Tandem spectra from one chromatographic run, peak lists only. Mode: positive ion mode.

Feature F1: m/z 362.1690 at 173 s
181.0486		100
182.0512		14
137.0582		12
142.0258		8
140.0485		7
163.0752		7
203.1015		6
85.0267		6
130.0401		5
167.0713		5
138.0650		5
291.1953		5
138.0320		4
157.0634		4

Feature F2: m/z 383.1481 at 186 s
249.1426		100
248.1392		83
150.0664		20
250.1449		20
381.2175		16
363.1773		16
191.1105		15
248.1093		14
109.0647		14
267.1164		12
205.0836		11
381.1880		10
127.0388		10
151.0384		9

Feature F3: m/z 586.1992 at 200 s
181.0508		100
182.0540		22
165.0882		11
167.0695		10
140.0442		9
225.1051		9
263.1004		9
325.0882		9
316.0634		9
558.0270		8
219.0541		8
144.0888		7
304.0782		7
134.1014		7

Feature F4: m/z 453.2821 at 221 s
453.2823		100
451.2669		55
433.2554		11
165.0906		10
263.0518		9
271.1228		9
335.1842		8
377.2282		8
394.2262		8
436.2693		8
225.0567		8
329.1164		8
450.2785		7
291.1689		7

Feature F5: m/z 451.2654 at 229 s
451.2644		100
449.2466		45
189.1146		27
335.1855		17
235.1329		16
251.1267		14
307.1489		14
351.1864		13
303.1150		12
289.1464		11
333.1697		10
50.9710		9
237.0916		9
288.1584		9

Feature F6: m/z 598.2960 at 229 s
184.0721		100
191.0711		22
167.0689		21
598.2980		20
596.3369		18
281.1366		15
479.2551		14
185.0765		13
351.2119		13
137.0572		12
595.2792		12
86.0989		12
248.0906		11
267.0963		11

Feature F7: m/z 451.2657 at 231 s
451.2655		100
449.2505		36
251.1629		27
433.2526		19
257.0851		13
249.1065		12
335.1856		12
139.0749		12
167.0758		11
217.0867		11
123.0827		9
399.2484		9
191.1031		9
203.1375		9

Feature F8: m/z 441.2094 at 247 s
441.2086		100
245.1356		10
177.0555		9
285.1318		8
149.0941		7
267.1248		7
439.2213		7
227.0585		7
137.0612		6
86.0981		6
283.0888		6
189.0412		5
95.0842		5
438.2782		5

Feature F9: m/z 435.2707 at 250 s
435.2701		100
417.2609		15
235.0916		8
291.1924		8
95.0503		8
433.1755		7
195.0897		7
227.1323		7
229.1385		7
433.2532		6
193.1198		6
209.0840		6
418.2641		6
121.1014		6

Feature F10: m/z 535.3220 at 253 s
535.3229		100
533.3059		39
137.0591		15
419.1971		14
335.1875		13
532.2898		12
245.1382		12
249.1469		11
475.2644		11
532.2557		11
267.1269		10
377.1560		10
403.1996		10
380.1864		10

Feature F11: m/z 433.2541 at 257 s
227.1277		100
245.1377		79
189.1122		55
125.0953		45
171.1011		22
97.1012		22
107.0875		15
415.2292		15
228.1310		12
246.1417		10
126.1003		10
135.0819		10
433.2564		9
397.2241		7

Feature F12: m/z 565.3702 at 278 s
565.3674		100
563.3548		84
251.1226		18
123.1167		17
392.2123		15
109.0632		15
207.0970		14
351.1830		12
405.1912		11
506.3243		11
177.0538		11
249.1422		11
365.2291		11
282.0552		10

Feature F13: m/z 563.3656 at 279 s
563.3694		100
561.3458		49
447.2671		17
165.0907		15
257.1392		14
157.0875		13
369.1699		13
217.1408		12
251.1202		12
330.2496		11
365.2218		11
97.1020		11
351.1776		11
335.1830		10

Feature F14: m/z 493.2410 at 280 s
493.2418		100
249.1093		63
305.1335		32
245.1414		22
250.1150		12
267.1157		12
275.1580		12
306.1422		12
335.1910		11
166.1209		11
189.1147		11
125.0962		10
491.2638		9
181.1162		8

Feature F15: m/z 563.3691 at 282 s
563.3724		100
561.3423		17
447.2726		10
177.0561		8
123.0437		8
153.0925		7
339.1194		7
561.2506		7
358.1686		7
227.1364		7
319.1867		7
405.2350		7
111.0795		6
245.1572		6

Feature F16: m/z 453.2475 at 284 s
453.2451		100
451.2324		23
131.0860		17
111.0788		16
227.1254		13
297.1108		12
451.2745		12
179.1077		12
123.0328		11
135.1227		11
263.0752		11
108.0708		11
153.1234		11
99.0814		10

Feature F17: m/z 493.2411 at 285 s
493.2387		100
249.1099		18
491.2993		11
105.0725		10
148.8194		9
333.1720		8
491.2607		8
247.0971		8
377.7172		8
191.0984		8
315.1930		8
327.1988		8
439.2185		8
108.0852		7

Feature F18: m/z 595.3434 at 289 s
595.3485		100
245.1361		67
353.2266		46
593.3040		43
227.1279		30
205.0807		26
125.0930		25
393.2310		24
269.1725		22
335.2170		22
209.1142		21
439.2754		21
270.1894		19
379.2182		19

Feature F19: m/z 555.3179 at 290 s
555.3187		100
127.1130		24
553.3348		21
227.1290		19
125.0965		17
395.1989		16
115.0756		15
245.1366		15
189.1108		14
367.2070		14
291.1950		13
373.2198		13
409.2211		13
135.0833		13

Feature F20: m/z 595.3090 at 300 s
595.3091		100
435.2002		25
593.3352		21
213.1115		20
409.2141		20
189.1115		19
227.1302		15
407.2056		15
209.0778		15
409.1927		12
223.1283		11
392.2124		11
351.1812		10
423.2017		10

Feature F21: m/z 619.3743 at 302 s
540.0044		100
558.0137		36
477.9875		27
619.3789		25
475.9933		22
617.3616		22
393.9679		20
455.9882		19
413.9771		16
123.0416		14
391.9685		12
415.9701		12
457.9867		12
520.0015		11

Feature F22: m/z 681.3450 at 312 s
681.3456		100
493.2360		18
437.2198		15
228.1333		14
353.1360		14
679.3901		13
227.1313		11
209.1144		9
267.1178		8
431.1862		8
83.0507		7
337.1945		7
465.2377		7
214.1215		6

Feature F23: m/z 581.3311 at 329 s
581.3280		100
393.2246		29
579.3493		27
227.1291		13
249.1551		13
121.1043		13
240.1287		13
279.1556		12
409.2168		12
247.1786		12
293.2095		12
113.9920		12
578.3033		11
133.0996		11

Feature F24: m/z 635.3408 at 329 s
635.3400		100
633.3506		29
447.2321		22
409.2184		21
249.1111		21
397.2219		14
475.2263		13
277.2170		12
289.1362		11
189.1116		11
364.1558		10
477.2033		10
367.2395		9
241.1420		9

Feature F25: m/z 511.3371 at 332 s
511.3398		100
131.0860		20
159.1173		15
187.1039		11
173.1364		10
157.1046		9
181.1216		9
209.1502		9
420.2364		9
494.1785		9
154.0909		9
257.0211		9
271.1852		9
291.1957		9

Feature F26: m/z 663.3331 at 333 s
663.3339		100
249.1092		32
437.2197		30
475.2350		19
661.3847		13
324.2523		12
184.0701		10
167.1084		10
227.1257		10
211.0945		9
317.2057		9
125.0961		8
209.1176		7
228.1299		7

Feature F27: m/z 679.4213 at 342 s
679.4154		100
677.3998		31
417.2248		13
227.1311		12
253.1122		11
109.0999		10
184.0729		9
206.1056		9
491.3191		8
281.0292		8
435.2437		8
469.2451		8
154.0933		7
493.2376		7

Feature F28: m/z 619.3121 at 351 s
540.0084		100
619.3093		93
393.9711		42
415.9686		35
477.9897		30
558.0186		29
290.9267		24
475.9927		24
351.9590		21
617.3943		21
352.9444		20
287.9482		20
455.9853		20
125.0943		19

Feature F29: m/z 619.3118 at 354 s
540.0056		100
619.3107		82
558.0156		75
393.9699		60
475.9922		50
477.9887		48
455.9886		35
415.9721		33
227.1264		27
331.9502		27
333.9472		22
541.0063		21
351.9595		20
168.0000		18

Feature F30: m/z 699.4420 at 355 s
699.4435		100
697.4354		19
605.4224		18
177.0893		11
229.1266		8
349.2064		8
398.2105		8
223.1299		8
439.3196		7
410.2176		7
281.1530		6
205.1405		6
207.1334		6
211.0938		6

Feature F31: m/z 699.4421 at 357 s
699.4435		100
697.4247		15
605.4214		11
511.3400		11
97.0295		11
491.3061		10
209.1101		9
97.1021		8
227.1283		8
363.0356		7
247.1991		6
191.1106		6
450.2622		6
127.1151		6

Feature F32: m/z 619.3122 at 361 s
540.0063		100
619.3071		97
455.9863		42
477.9874		40
558.0161		28
393.9717		28
227.1271		22
457.9871		22
351.9577		19
602.0311		19
333.1619		18
149.0939		18
397.2142		18
135.1213		17

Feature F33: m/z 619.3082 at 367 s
619.3069		100
540.0048		61
477.9863		29
415.9749		21
475.9933		17
331.9504		16
455.9906		15
283.2137		15
558.0206		14
333.9501		14
617.4078		13
309.9519		12
311.9497		12
372.9473		12

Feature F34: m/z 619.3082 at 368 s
619.3109		100
540.0080		63
558.0160		48
477.9888		46
475.9892		42
393.9681		25
415.9756		20
333.9513		19
455.9890		17
617.4220		17
413.9798		15
351.9621		14
331.9554		14
289.9431		12

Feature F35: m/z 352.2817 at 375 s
352.2809		100
275.0888		10
245.0479		8
227.0664		7
335.9999		7
226.1461		7
303.2107		7
315.1189		7
95.0836		6
131.0925		6

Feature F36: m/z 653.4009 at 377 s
653.4042		100
465.2982		19
227.1295		18
651.4218		17
184.0705		16
203.1433		14
109.1043		13
281.2634		11
635.3989		11
449.2487		11
133.1002		10
455.2412		9
217.1455		9
127.1084		9

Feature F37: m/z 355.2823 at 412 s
355.2816		100
193.1254		18
107.0898		7
123.1192		7
221.8901		6
190.9566		6
319.1694		6
214.0841		6
129.0694		6
95.0756		5
282.2799		5
141.0908		5
194.1275		5
165.0896		4

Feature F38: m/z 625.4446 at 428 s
622.0286		100
623.0313		40
437.3395		29
539.9966		18
199.1516		16
265.1982		15
241.1576		12
393.9669		12
229.1634		11
137.1356		10
187.1537		10
95.0868		10
419.3333		10
200.1528		9

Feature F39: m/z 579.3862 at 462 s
579.3891		100
545.3416		19
233.0771		19
577.3696		14
323.1439		13
577.4185		10
179.1439		9
261.1885		6
576.3994		6
546.3505		6
229.1248		6
79.0229		6
156.1123		6
295.2293		6

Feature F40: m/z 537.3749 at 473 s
537.3750		100
535.3826		20
282.2844		11
165.0907		8
243.1312		8
268.1277		8
307.1974		8
123.1035		7
191.1875		7
240.2489		7
293.1114		7
421.3189		7
180.1286		7
211.0994		6

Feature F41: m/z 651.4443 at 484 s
651.4438		100
649.4272		19
395.2019		15
463.3385		11
477.3604		9
396.2052		9
189.1127		8
171.1046		7
211.0946		6
491.3270		6
505.3498		5
441.3690		5
373.2152		5
464.3432		5

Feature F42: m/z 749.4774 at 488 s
749.4786		100
715.4393		22
267.1191		21
747.4657		18
249.1085		15
505.3473		12
305.1404		8
263.2135		7
747.5577		7
165.0882		7
747.3320		7
186.1219		6
157.1016		6
367.2043		6

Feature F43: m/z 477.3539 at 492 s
477.3528		100
475.3300		14
253.1534		11
227.0182		10
394.4242		9
221.1227		8
261.1046		8
307.1066		8
417.3352		8
179.1037		8
150.0585		7
213.1667		7
209.0921		7
405.2259		6

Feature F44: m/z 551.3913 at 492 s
551.3900		100
549.3705		10
548.3569		8
165.0907		6
211.0921		6
341.3127		6
209.1156		5
145.1160		5
100.0459		5
99.0428		4
549.6248		4
207.1046		4
255.1186		4
281.3004		4

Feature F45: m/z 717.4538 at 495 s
717.4571		100
715.4542		21
249.1100		14
227.1292		14
543.3592		13
189.1175		10
250.1115		10
211.0930		10
235.0944		9
531.3635		9
109.1021		9
600.4224		9
239.1237		7
133.1024		7

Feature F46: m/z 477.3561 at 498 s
477.3564		100
362.1945		14
475.3100		13
91.0533		11
250.0760		10
307.1370		10
107.0836		9
240.1166		8
305.1261		7
418.2229		7
97.0551		7
123.0727		7
243.1410		7
363.2016		7

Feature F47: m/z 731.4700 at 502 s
731.4694		100
249.1097		29
543.3657		12
475.2301		10
227.1263		9
505.3496		7
544.3693		5
250.1128		4
729.4848		4
483.3638		3
361.1664		2
521.3878		2
181.1207		2
687.4285		2

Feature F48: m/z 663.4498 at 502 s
495.2663		100
663.4481		96
551.3250		71
439.2026		60
496.2702		45
661.4612		35
552.3379		29
311.2964		28
309.2795		26
607.3842		23
407.2056		21
383.1415		20
227.1256		17
184.0724		15

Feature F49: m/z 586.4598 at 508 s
293.1765		100
333.1660		82
307.1891		81
283.1667		64
182.1093		63
145.1041		60
205.1177		60
219.0626		55
227.1287		54
305.1352		54
261.1485		52
109.1000		51
97.0640		50
550.4156		50

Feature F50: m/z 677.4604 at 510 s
677.4578		100
421.2193		27
675.4726		26
551.3289		16
213.1093		14
189.1111		14
674.5389		14
227.1262		13
417.2270		13
674.4976		12
511.4095		11
607.3862		10
125.0958		9
251.1269		9

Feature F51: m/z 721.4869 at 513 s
721.4868		100
533.3810		33
227.1277		18
718.4933		18
719.4982		17
534.3777		14
437.2132		11
211.0935		11
438.2197		9
269.1397		8
170.0531		7
333.1677		7
532.3798		6
511.4039		6

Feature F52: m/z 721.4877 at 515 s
721.4848		100
533.3809		25
437.2170		23
719.4977		23
157.0844		13
87.0440		11
261.1501		10
718.5109		10
233.1709		9
535.3737		9
125.0964		9
405.1989		8
117.0863		8
207.0993		8

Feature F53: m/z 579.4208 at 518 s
579.4208		100
577.4214		27
228.1295		8
576.4252		8
205.0793		7
211.0927		7
307.1895		7
319.2466		7
183.1235		6
181.0838		6
321.1883		6
213.1112		6
320.1830		5
135.1294		5

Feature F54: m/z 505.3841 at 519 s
505.3835		100
209.1131		13
235.1283		11
503.3551		11
258.2322		10
175.1150		9
132.9920		8
171.0150		8
189.0893		8
249.1429		8
429.3434		8
447.2028		8
190.1258		8
249.3086		7

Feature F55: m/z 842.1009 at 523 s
175.1330		100
233.1735		96
117.0898		75
291.2171		56
587.3391		35
429.2796		31
563.3790		28
496.3278		27
199.1465		27
685.4935		27
483.3715		26
839.7110		26
389.2575		26
839.5722		26

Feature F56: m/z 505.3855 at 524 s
505.3860		100
457.2740		4
266.1162		3
109.1104		3
273.1565		3
240.1285		3
319.1332		3
97.0647		3
433.3145		3
193.0894		3
111.0745		3
335.2034		2
503.2927		2
237.1121		2

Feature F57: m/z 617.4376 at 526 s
617.4385		100
333.1685		33
331.1500		17
615.4252		13
334.1740		12
227.1354		10
615.5817		9
193.1587		6
345.2131		5
411.3615		5
459.2394		4
323.2197		4
559.4227		4
147.1189		4

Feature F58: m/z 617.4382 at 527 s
617.4390		100
333.1690		10
615.4286		9
307.1863		6
334.1767		5
615.5765		5
317.1699		5
333.2035		4
177.0894		4
309.2215		4
168.1085		4
573.3585		3
393.3575		3
359.1869		3

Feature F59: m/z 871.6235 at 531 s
117.0908		100
291.2159		54
233.1723		52
175.1308		39
215.1459		36
404.1862		30
795.5479		27
331.2195		26
854.5980		26
869.1362		25
227.1246		23
447.2900		23
506.3271		22
563.3685		21

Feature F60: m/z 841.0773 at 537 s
87.0428		100
175.1338		53
203.1281		41
417.2431		35
200.1216		30
227.1330		27
145.0828		25
115.0740		25
225.1473		25
400.2332		25
359.2026		23
88.0462		23
591.3766		22
649.4078		22

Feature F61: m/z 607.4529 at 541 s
607.4534		100
211.0940		20
605.4500		18
267.1193		10
233.1730		7
545.3614		7
397.3699		7
307.1878		7
197.0760		6
117.0910		6
97.0981		6
175.1349		6
109.0979		5
299.1669		5

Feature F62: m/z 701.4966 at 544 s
701.4949		100
417.2217		39
699.4789		19
418.2258		17
643.4265		17
137.1396		14
644.4337		13
205.1195		11
123.0417		11
419.2421		11
698.4659		11
124.0877		10
311.2947		10
233.0718		10

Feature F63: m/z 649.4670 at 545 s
649.4647		100
647.4554		49
211.0942		47
393.2187		19
505.3475		19
646.4679		19
361.2377		17
335.1851		16
197.0796		13
209.0753		13
389.2340		11
111.0756		10
221.1186		10
127.1098		10

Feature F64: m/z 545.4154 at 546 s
233.1141		100
545.4145		33
234.1164		15
261.1451		7
251.1247		5
263.1626		5
235.1258		4

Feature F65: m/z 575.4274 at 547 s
575.4252		100
261.1482		23
573.4153		13
573.4487		12
265.1713		7
135.0831		6
295.1534		6
291.1834		5
81.0717		5
263.1232		5
115.0893		5
125.0888		5
177.1288		5
97.0685		5

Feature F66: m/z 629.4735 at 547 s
317.1696		100
347.2169		86
627.4536		81
345.2038		71
123.0414		50
183.0636		49
343.1908		43
301.1803		39
175.1332		36
373.2355		36
175.0332		32
319.1502		31
411.3562		31
123.1143		28

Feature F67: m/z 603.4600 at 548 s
319.1877		100
603.4552		37
601.5297		21
320.1899		20
307.1885		14
601.4352		13
313.2735		9
107.0854		8
317.1755		8
153.0986		7
123.0404		6
233.1188		6
367.1943		6
345.2049		6

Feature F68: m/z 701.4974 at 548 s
701.4952		100
417.2228		29
699.4846		26
698.9506		13
233.0741		11
698.4530		11
223.0938		11
309.2747		10
418.2433		10
389.1925		9
125.0969		8
255.1162		8
415.2045		8
235.1326		8

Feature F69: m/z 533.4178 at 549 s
533.4172		100
531.3927		7
211.0903		6
217.0487		4
262.1131		4
531.3021		4
191.0666		3
235.1308		3
165.0806		3
179.0667		3
335.2267		3
256.2366		3
263.1604		3
469.3494		3

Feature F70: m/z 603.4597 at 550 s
319.1873		100
603.4588		43
320.1911		31
601.5203		15
149.0966		11
601.4492		11
317.1807		10
319.1382		8
431.3523		8
515.3090		8
345.2043		8
395.3678		7
135.1148		6
313.2704		6

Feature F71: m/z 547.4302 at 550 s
235.1303		100
547.4309		22
545.3744		12
545.4150		10
298.3425		10
236.1323		10
235.0900		8
193.0841		8
119.0868		7
199.9655		7
495.3574		7
267.1213		6
285.1241		6
318.1418		6

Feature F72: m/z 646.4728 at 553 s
646.4759		100
389.2271		31
333.1657		29
644.4519		20
283.2597		19
643.4866		19
334.1748		19
233.0770		17
249.1089		16
137.0580		15
335.1777		15
361.2314		14
313.2766		13
363.2552		12

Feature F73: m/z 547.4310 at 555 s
235.1297		100
547.4339		92
261.1465		58
236.1348		52
545.4113		46
289.1741		35
298.3461		25
233.1153		23
148.1181		21
123.0756		17
221.1092		17
83.0595		17
247.1972		17
127.0746		16

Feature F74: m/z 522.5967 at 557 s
522.5925		100
155.0287		8
293.1826		7
124.0885		7
263.1298		6
316.1407		6
108.0416		6
323.1475		6
109.0770		6
187.8999		6
235.9680		6
353.1893		6
455.2315		6
107.0894		6

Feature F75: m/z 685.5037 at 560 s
401.2290		100
685.5018		57
402.2332		23
683.4861		13
682.5624		9
249.1160		9
359.0247		9
543.3681		8
377.2313		8
683.5601		8
381.2007		6
221.1522		6
311.2927		6
399.2110		6

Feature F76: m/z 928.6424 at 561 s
87.0441		100
233.1773		63
261.1669		60
157.1258		55
926.6351		53
203.1289		51
255.1578		48
928.6311		41
115.0753		40
117.0901		40
926.1594		36
175.1336		33
145.0861		33
418.2574		28

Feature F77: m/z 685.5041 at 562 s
401.2314		100
685.5009		46
402.2320		31
311.2990		12
399.2119		9
343.2266		6
682.5634		6
403.2375		5
335.1870		5
617.4658		5
233.1505		5
133.0855		5
233.1173		5
431.0988		5

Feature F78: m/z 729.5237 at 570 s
729.5277		100
727.5218		28
417.2246		27
418.2274		26
124.0855		25
419.2308		20
229.1568		20
403.2450		16
686.4380		16
157.1017		13
361.2336		13
445.3000		13
305.2496		12
431.2818		12

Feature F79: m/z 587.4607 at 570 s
275.1602		100
261.1467		49
587.4609		30
276.1633		26
585.4437		24
181.0785		9
209.0808		9
253.0982		8
273.1410		8
111.0450		8
277.1668		8
245.9492		7
337.1648		7
259.1711		7

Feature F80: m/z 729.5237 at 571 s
729.5266		100
417.2230		55
401.2311		17
727.5206		16
149.0938		14
223.0940		14
418.2313		13
727.9716		13
317.1854		12
289.1796		11
291.1539		11
699.4691		10
727.6060		10
124.0863		10

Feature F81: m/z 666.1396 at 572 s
311.2926		100
309.2809		47
663.5510		28
313.1964		25
175.1347		22
664.6136		21
117.0911		17
118.0959		17
312.2982		16
331.2106		15
505.3352		14
255.1572		14
283.2660		14
563.3751		13

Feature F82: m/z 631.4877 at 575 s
319.1879		100
631.4882		33
283.2602		21
317.1737		19
318.1717		16
320.1876		16
629.4670		13
629.5494		13
375.2507		11
241.2193		9
279.1532		9
180.1475		9
347.1405		9
97.1021		8

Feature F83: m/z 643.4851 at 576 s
317.1722		100
643.4872		49
573.4567		21
333.2051		20
359.2246		20
318.1762		17
345.2405		15
641.4398		13
401.2566		12
315.2074		11
624.9317		11
137.0533		11
327.1882		11
355.2838		10

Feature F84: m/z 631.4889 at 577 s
319.1865		100
307.1890		33
631.4909		32
320.1919		15
283.2597		14
317.1699		11
375.2563		8
629.5469		8
287.1683		7
124.0442		7
291.1927		7
321.1940		7
629.4753		7
284.2673		7

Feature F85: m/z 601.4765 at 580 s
261.1461		100
601.4800		59
262.1485		23
437.1985		9
289.1694		9
135.1178		8
343.2249		8
263.1583		7
599.5429		6
221.1737		6
318.1825		6
95.0484		6
101.0943		6
147.1210		6

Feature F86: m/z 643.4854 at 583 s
317.1711		100
643.4877		24
318.1743		14
305.1722		13
641.4601		12
641.5099		12
311.3012		10
361.2388		10
389.2620		7
301.1396		7
347.2236		6
641.3248		6
359.2169		6
345.2034		6

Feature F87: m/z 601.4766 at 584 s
261.1450		100
601.4784		45
275.1579		36
599.5287		23
289.1728		22
123.0407		18
123.0983		14
262.1441		11
599.4402		10
107.0272		9
255.1241		9
259.1451		9
261.0774		9
125.0949		9

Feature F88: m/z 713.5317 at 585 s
401.2264		100
713.5317		51
402.2328		25
711.5118		15
403.2334		12
400.2209		12
109.0995		10
375.2126		10
153.0882		9
317.1285		9
429.2639		9
117.0888		9
399.2086		9
347.2167		8

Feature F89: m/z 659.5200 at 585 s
361.2325		100
659.5157		53
362.2385		34
345.2357		22
309.2737		21
121.0961		15
657.5012		15
657.5919		12
354.3629		11
593.4396		11
299.1690		10
315.1557		10
299.2517		10
329.1454		10

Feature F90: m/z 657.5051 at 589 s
317.1713		100
657.5035		35
318.1728		33
361.2320		31
588.4616		13
333.1996		12
655.5375		12
330.1664		10
655.3442		9
401.2363		9
654.5352		9
359.2187		8
347.2235		8
362.2361		8

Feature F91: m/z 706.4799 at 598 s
226.9516		100
158.9646		18
302.8991		9
496.3379		8
293.8694		8
190.0606		7
309.1558		7
236.9058		7
582.8521		7
242.9858		7
556.7467		7
111.1146		7
149.1332		7
279.2267		7

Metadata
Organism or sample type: Homo sapiens
Mass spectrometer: maXis
Side: Left
Clinical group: transplant recipients, chronic illness
Material: face skin swab
Method: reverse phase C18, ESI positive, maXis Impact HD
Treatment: immunosuppressant therapy after organ transplant
Extract: methanol 100%
Time: clinic visit
Study: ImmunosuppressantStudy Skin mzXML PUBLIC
